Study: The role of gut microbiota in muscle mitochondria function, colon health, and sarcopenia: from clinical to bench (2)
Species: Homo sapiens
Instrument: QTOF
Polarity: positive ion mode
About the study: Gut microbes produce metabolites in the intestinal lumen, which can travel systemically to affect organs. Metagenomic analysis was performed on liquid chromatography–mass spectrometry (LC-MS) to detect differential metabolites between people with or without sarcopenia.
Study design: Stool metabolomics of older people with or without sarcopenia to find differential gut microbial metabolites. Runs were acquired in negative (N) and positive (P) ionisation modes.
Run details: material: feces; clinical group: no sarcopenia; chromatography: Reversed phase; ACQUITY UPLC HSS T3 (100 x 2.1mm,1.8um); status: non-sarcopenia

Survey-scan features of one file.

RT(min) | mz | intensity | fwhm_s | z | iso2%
2.29 | 293.2 | 2.4e2 | 4 | - | -
2.30 | 71.0 | 5.5e2 | 3 | - | -
2.30 | 91.0 | 4.0e2 | 20 | - | -
2.30 | 246.1 | 3.2e2 | 5 | - | -
2.30 | 243.2 | 2.6e2 | 2 | - | -
2.31 | 253.1 | 8.4e2 | 2 | - | -
2.31 | 116.0 | 3.3e2 | 8 | - | -
2.31 | 216.1 | 1.5e3 | 4 | - | -
2.31 | 371.2 | 1.0e3 | 5 | - | -
2.31 | 122.1 | 7.2e2 | 4 | - | -
2.31 | 81.0 | 5.8e2 | 20 | - | -
2.31 | 139.1 | 4.7e2 | 45 | - | -
2.31 | 87.0 | 3.1e2 | 9 | - | -
2.32 | 143.0 | 8.5e2 | 2 | - | -
2.32 | 174.1 | 4.7e2 | 6 | - | -
2.32 | 192.1 | 4.2e2 | 2 | - | -
2.32 | 101.0 | 3.6e2 | 6 | - | -
2.32 | 77.0 | 3.4e2 | 2 | - | -
2.32 | 223.1 | 3.4e2 | 4 | - | -
2.32 | 84.1 | 3.3e2 | 10 | - | -
2.33 | 71.0 | 6.4e2 | 42 | - | -
2.33 | 133.0 | 3.8e2 | 25 | - | -
2.33 | 85.0 | 2.7e2 | 4 | - | -
2.34 | 153.1 | 6.5e2 | 2 | - | -
2.34 | 127.0 | 4.7e2 | 17 | - | -
2.34 | 367.1 | 4.1e2 | 2 | - | -
2.34 | 137.0 | 3.4e2 | 22 | - | -
2.35 | 267.2 | 1.3e3 | 4 | - | -
2.35 | 203.1 | 6.7e2 | 4 | - | -
2.35 | 314.2 | 6.1e2 | 4 | - | -
2.35 | 218.1 | 5.5e2 | 3 | - | -
2.35 | 232.1 | 3.0e2 | 3 | - | -
2.35 | 93.1 | 2.7e2 | 2 | - | -
2.36 | 191.1 | 1.4e3 | 2 | - | -
2.36 | 237.2 | 7.5e2 | 2 | - | -
2.36 | 150.1 | 6.5e2 | 3 | - | -
2.36 | 295.2 | 6.1e2 | 3 | - | -
2.36 | 163.1 | 3.2e2 | 2 | - | -
2.36 | 418.2 | 4.7e2 | 13 | - | -
2.36 | 236.1 | 4.4e2 | 4 | - | -
2.36 | 200.0 | 2.8e2 | 11 | - | -
2.37 | 146.1 | 8.1e2 | 5 | - | -
2.37 | 125.0 | 4.2e2 | 10 | - | -
2.37 | 359.2 | 3.3e2 | 2 | - | -
2.37 | 81.9 | 2.6e2 | 3 | - | -
2.38 | 89.1 | 1.4e3 | 3 | - | -
2.38 | 133.1 | 1.2e3 | 2 | - | -
2.38 | 195.1 | 5.4e2 | 11 | - | -
2.38 | 151.1 | 3.4e2 | 3 | - | -
2.39 | 425.2 | 6.2e2 | 6 | - | -
2.39 | 141.0 | 5.5e2 | 8 | - | -
2.39 | 307.7 | 4.9e2 | 8 | - | -
2.39 | 177.1 | 4.4e2 | 2 | - | -
2.39 | 94.0 | 3.9e2 | 38 | - | -
2.39 | 195.1 | 3.3e2 | 12 | - | -
2.40 | 143.0 | 1.1e3 | 4 | - | -
2.40 | 72.1 | 9.5e2 | 4 | - | -
2.40 | 316.7 | 5.1e2 | 8 | - | -
2.40 | 132.1 | 4.9e2 | 10 | - | -
2.40 | 245.2 | 4.5e2 | 3 | - | -
2.40 | 286.1 | 3.7e2 | 4 | - | -
2.40 | 452.2 | 3.4e2 | 2 | - | -
2.40 | 245.2 | 2.8e2 | 3 | - | -
2.41 | 265.1 | 4.8e2 | 4 | - | -
2.41 | 191.0 | 4.2e2 | 13 | - | -
2.41 | 239.1 | 4.0e2 | 19 | - | -
2.41 | 101.0 | 2.8e2 | 5 | - | -
2.42 | 317.2 | 4.0e2 | 4 | - | -
2.42 | 222.1 | 3.6e2 | 2 | - | -
2.42 | 235.1 | 3.4e2 | 4 | - | -
2.42 | 97.0 | 2.7e2 | 3 | - | -
2.43 | 119.1 | 7.9e2 | 3 | - | -
2.43 | 153.1 | 7.5e2 | 5 | - | -
2.43 | 118.1 | 5.3e2 | 8 | - | -
2.43 | 233.1 | 4.6e2 | 2 | - | -
2.43 | 298.0 | 4.2e2 | 2 | - | -
2.43 | 125.0 | 3.8e2 | 2 | - | -
2.43 | 183.1 | 3.6e2 | 14 | - | -
2.44 | 385.2 | 1.6e3 | 5 | - | -
2.44 | 225.1 | 1.2e3 | 3 | - | -
2.44 | 391.2 | 7.3e2 | 18 | - | -
2.44 | 324.1 | 6.5e2 | 5 | - | -
2.44 | 167.1 | 5.0e2 | 8 | - | -
2.44 | 185.1 | 2.7e2 | 3 | - | -
2.45 | 253.1 | 9.5e2 | 3 | - | -
2.45 | 251.1 | 8.8e2 | 4 | - | -
2.45 | 279.2 | 5.9e2 | 3 | - | -
2.45 | 141.0 | 5.8e2 | 42 | - | -
2.46 | 243.1 | 5.9e2 | 3 | - | -
2.46 | 288.1 | 4.9e2 | 2 | - | -
2.46 | 137.0 | 4.8e2 | 19 | - | -
2.46 | 213.1 | 4.7e2 | 13 | - | -
2.46 | 97.1 | 3.7e2 | 2 | - | -
2.46 | 345.1 | 5.7e2 | 3 | - | -
2.46 | 53.0 | 5.7e2 | 51 | - | -
2.46 | 237.2 | 3.5e2 | 2 | - | -
2.46 | 74.9 | 2.8e2 | 4 | - | -
2.47 | 249.1 | 1.4e3 | 3 | - | -
2.47 | 213.1 | 4.9e2 | 5 | - | -
2.47 | 268.2 | 4.1e2 | 2 | - | -
